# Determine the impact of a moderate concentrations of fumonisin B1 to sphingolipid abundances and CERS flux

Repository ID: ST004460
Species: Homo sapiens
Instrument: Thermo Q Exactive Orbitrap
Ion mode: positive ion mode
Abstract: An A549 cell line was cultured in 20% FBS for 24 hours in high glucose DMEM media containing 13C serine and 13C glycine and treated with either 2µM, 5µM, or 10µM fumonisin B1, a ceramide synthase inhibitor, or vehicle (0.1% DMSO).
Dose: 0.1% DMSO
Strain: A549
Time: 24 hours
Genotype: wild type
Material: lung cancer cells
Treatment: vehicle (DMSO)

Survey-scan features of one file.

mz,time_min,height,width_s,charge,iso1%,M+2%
620.626,14.04,9.4e5,5,1,39,-
638.637,14.04,5.0e5,5,1,41,-
660.617,14.04,4.9e5,11,-,-,-
851.699,14.04,4.2e5,9,1,64,104
878.666,14.04,3.7e5,6,-,-,-
894.697,14.05,1.3e6,8,1,54,-
666.604,14.05,8.4e5,7,1,41,-
658.612,14.05,3.9e5,6,1,62,-
882.841,14.05,2.7e5,26,-,-,-
861.735,14.05,2.4e5,9,1,57,-
916.679,14.05,2.0e5,7,1,53,-
636.630,14.06,5.5e5,6,1,60,-
671.559,14.06,5.1e5,8,1,44,-
631.567,14.06,4.7e5,8,1,51,-
880.834,14.07,1.3e6,28,-,-,-
716.620,14.09,1.9e5,12,-,-,-
1333.325,14.10,1.6e5,10,-,-,-
676.651,14.10,1.5e5,5,-,-,-
680.634,14.11,1.9e6,16,-,-,-
664.652,14.11,2.9e5,5,1,44,-
686.634,14.11,2.3e5,6,1,29,-
662.645,14.11,2.0e5,6,1,59,-
832.682,14.11,1.8e5,9,1,43,-
637.624,14.12,2.9e5,4,1,43,-
646.642,14.13,3.9e5,5,1,39,-
942.694,14.13,3.7e5,8,1,67,-
644.635,14.13,2.5e5,6,1,64,-
1334.328,14.13,1.7e5,13,1,49,-
846.294,14.14,3.9e5,5,1,76,55
986.819,14.14,2.0e5,20,-,-,-
681.637,14.16,8.8e5,16,1,22,-
816.650,14.16,1.9e5,9,1,58,-
818.656,14.17,2.4e5,10,1,44,-
778.802,14.17,2.4e5,6,1,71,-
783.758,14.17,2.0e5,7,1,61,-
786.638,14.17,5.4e5,9,1,54,-
992.772,14.17,1.7e5,12,-,-,-
1326.281,14.18,6.8e5,12,1,97,49
1331.236,14.18,2.5e5,13,-,-,-
916.834,14.19,4.2e5,64,1,66,-
858.696,14.21,5.9e5,15,-,-,-
1332.240,14.21,2.5e5,13,-,-,-
1414.977,14.22,5.1e5,8,1,87,42
1419.933,14.23,2.4e5,8,1,87,55
928.834,14.25,1.7e6,51,-,-,-
930.840,14.25,3.9e5,39,-,-,-
1873.506,14.25,2.3e5,38,-,-,-
1319.237,14.26,1.2e6,14,1,96,47
804.685,14.26,3.6e5,9,1,51,20
864.718,14.26,3.4e5,5,-,-,-
859.699,14.26,3.1e5,15,-,-,-
946.728,14.26,2.7e5,12,1,67,-
862.712,14.26,2.4e5,6,1,66,-
1324.192,14.27,4.4e5,14,1,106,55
828.685,14.27,3.7e5,10,1,58,-
840.730,14.27,3.0e5,6,1,70,-
824.726,14.27,1.6e5,6,1,59,-
842.737,14.28,3.6e5,6,-,-,-
812.654,14.28,2.4e5,7,-,-,-
1322.248,14.28,2.1e5,14,1,30,-
621.629,14.29,1.5e5,7,1,40,-
675.597,14.30,6.0e5,18,1,18,-
689.564,14.30,3.6e5,18,1,50,-
933.790,14.30,2.3e5,47,-,-,-
1364.962,14.32,4.8e5,8,1,88,34
1591.443,14.32,2.8e5,5,1,116,101
929.837,14.33,1.1e6,43,-,-,-
903.822,14.33,2.7e5,21,1,36,-
1590.443,14.33,1.7e5,5,-,-,-
1351.375,14.34,8.2e5,12,-,-,-
884.711,14.34,7.6e5,13,-,-,-
969.775,14.34,2.6e5,14,1,57,22
1369.917,14.34,2.5e5,7,1,91,49
885.715,14.37,3.9e5,11,1,36,-
854.701,14.37,2.5e5,10,1,62,-
1352.375,14.37,8.2e5,12,1,81,52
1350.374,14.37,6.3e5,11,-,-,-
897.633,14.37,2.1e5,6,1,63,-
558.559,14.37,1.9e5,5,1,47,-
934.793,14.37,1.8e5,31,-,-,-
1869.508,14.38,2.5e5,29,-,-,-
918.756,14.40,2.8e5,34,-,-,-
983.805,14.40,2.3e5,28,-,-,-
692.619,14.40,1.6e5,13,1,42,-
830.701,14.43,8.9e5,10,1,54,15
1440.992,14.43,3.4e5,7,1,84,-
664.651,14.43,2.6e5,5,1,45,-
852.683,14.43,1.7e5,9,1,46,-
1439.897,14.44,1.8e5,9,1,85,-
662.645,14.44,1.6e5,6,1,67,-
773.664,14.44,1.9e5,10,1,36,-
919.759,14.44,1.9e5,32,1,46,-
1323.228,14.44,1.6e5,6,1,72,-
978.850,14.45,1.6e6,33,-,-,-
768.708,14.45,9.1e5,12,1,64,-
980.856,14.45,4.5e5,27,1,30,-
922.727,14.45,4.3e5,10,-,-,-
688.601,14.45,2.5e5,6,-,-,-
556.531,14.45,1.8e5,5,-,-,-
806.724,14.45,1.6e5,35,1,63,-
844.736,14.46,1.5e6,10,-,-,-
690.608,14.46,4.6e5,5,1,42,-
1870.507,14.46,3.4e5,39,1,108,92
1325.235,14.46,2.3e5,6,1,78,34
1373.950,14.47,8.6e5,7,1,90,39
616.630,14.47,8.4e5,5,1,33,-
1326.279,14.47,5.4e5,4,1,77,28
865.714,14.47,5.0e5,8,1,57,82
1417.914,14.47,4.4e5,9,1,85,55
614.624,14.47,4.3e5,6,-,-,-
1324.272,14.47,3.8e5,4,1,100,-
913.805,14.47,3.5e5,27,-,-,-
615.627,14.47,2.8e5,6,-,-,-
857.719,14.47,2.0e5,9,-,-,-
979.853,14.48,1.1e6,32,-,-,-
864.793,14.48,3.4e5,32,-,-,-
923.730,14.48,2.8e5,9,-,-,-
908.712,14.48,2.2e5,7,1,69,-
689.605,14.48,2.0e5,6,-,-,-
1302.290,14.48,1.7e5,4,1,101,-
1395.932,14.49,1.3e6,8,1,78,39
656.583,14.49,3.8e5,9,-,-,-
856.716,14.50,2.8e5,9,-,-,-
770.715,14.50,1.6e5,8,-,-,-
912.803,14.51,5.7e5,27,-,-,-
984.808,14.51,1.6e5,28,-,-,-
313.274,14.51,2.1e5,7,-,-,-
565.556,14.52,7.8e5,5,1,39,-
583.566,14.52,6.3e5,6,1,36,-
706.744,14.53,3.6e5,6,1,53,-
605.549,14.54,7.2e5,8,1,37,-
689.717,14.54,3.3e5,8,1,61,-
868.678,14.54,3.1e5,10,1,56,-
699.649,14.54,3.0e5,10,-,-,-
600.593,14.54,1.6e5,6,1,51,-
862.787,14.55,1.9e6,31,1,64,-
678.667,14.55,9.2e5,6,1,39,10
700.649,14.55,7.2e5,6,1,36,11
658.650,14.55,5.9e5,6,-,-,-
676.661,14.55,5.0e5,6,1,65,-
659.654,14.55,4.5e5,5,-,-,-
689.645,14.55,4.4e5,8,1,50,-
966.850,14.55,1.7e5,51,-,-,-
934.727,14.55,1.7e5,8,-,-,-
830.664,14.56,1.3e6,7,1,65,-
660.657,14.56,1.2e6,6,1,42,10
936.802,14.56,7.4e5,25,1,63,24
854.653,14.56,6.0e5,7,1,42,-
852.647,14.56,3.4e5,7,1,66,-
997.627,14.56,2.8e5,5,-,-,-
698.642,14.56,2.5e5,6,-,-,-
800.690,14.56,2.3e5,9,1,56,-
876.635,14.56,2.1e5,6,1,45,-
874.628,14.57,1.6e5,5,1,55,-
867.743,14.58,2.3e5,24,-,-,-
1428.992,14.58,1.5e5,10,-,-,-
587.585,14.61,4.3e5,6,1,41,-
647.559,14.62,7.4e5,6,1,43,13
341.305,14.62,2.9e5,7,-,-,-
607.566,14.64,1.2e6,6,1,45,10
642.603,14.64,1.1e6,6,1,40,9
1445.940,14.64,3.0e5,9,1,53,-
856.680,14.65,6.4e5,7,1,56,91
888.747,14.65,5.3e5,17,-,-,-
556.535,14.65,5.0e5,15,1,39,-
892.740,14.65,1.9e5,12,-,-,-
594.551,14.67,1.3e6,15,1,43,-
894.693,14.67,8.7e5,15,-,-,-
875.721,14.67,2.1e5,13,-,-,-
889.750,14.68,3.6e5,16,-,-,-
897.828,14.68,1.9e5,17,-,-,-
1378.977,14.68,1.8e5,8,1,91,34
657.586,14.68,1.8e5,6,-,-,-
1421.948,14.70,1.7e6,8,1,86,46
874.718,14.71,9.4e5,15,-,-,-
1399.966,14.71,8.9e5,8,1,88,45
866.812,14.71,7.1e5,16,-,-,-
1443.930,14.71,5.2e5,8,1,94,-
906.759,14.71,2.8e5,52,-,-,-
1465.911,14.71,2.4e5,10,1,103,-
634.651,14.72,5.7e5,6,1,59,-
895.696,14.72,4.7e5,16,-,-,-
1437.919,14.72,1.7e5,7,-,-,-
968.771,14.74,4.1e5,21,-,-,-
1000.834,14.75,8.4e5,24,1,87,30
920.709,14.77,7.7e5,12,-,-,-
957.868,14.77,2.8e5,73,-,-,-
864.696,14.79,8.8e5,10,-,-,-
1024.834,14.79,7.3e5,21,1,77,33
882.725,14.79,7.2e5,12,1,27,-
668.619,14.79,4.9e5,10,-,-,-
921.712,14.79,4.8e5,12,1,27,-
652.662,14.79,4.0e5,6,-,-,-
653.665,14.79,3.0e5,6,-,-,-
1054.881,14.79,2.2e5,24,1,85,-
654.667,14.80,1.1e6,6,1,47,12
885.674,14.80,1.0e6,11,-,-,-
946.727,14.80,3.4e5,10,1,66,-
676.649,14.80,3.3e5,4,1,41,-
673.575,14.80,3.0e5,10,1,55,-
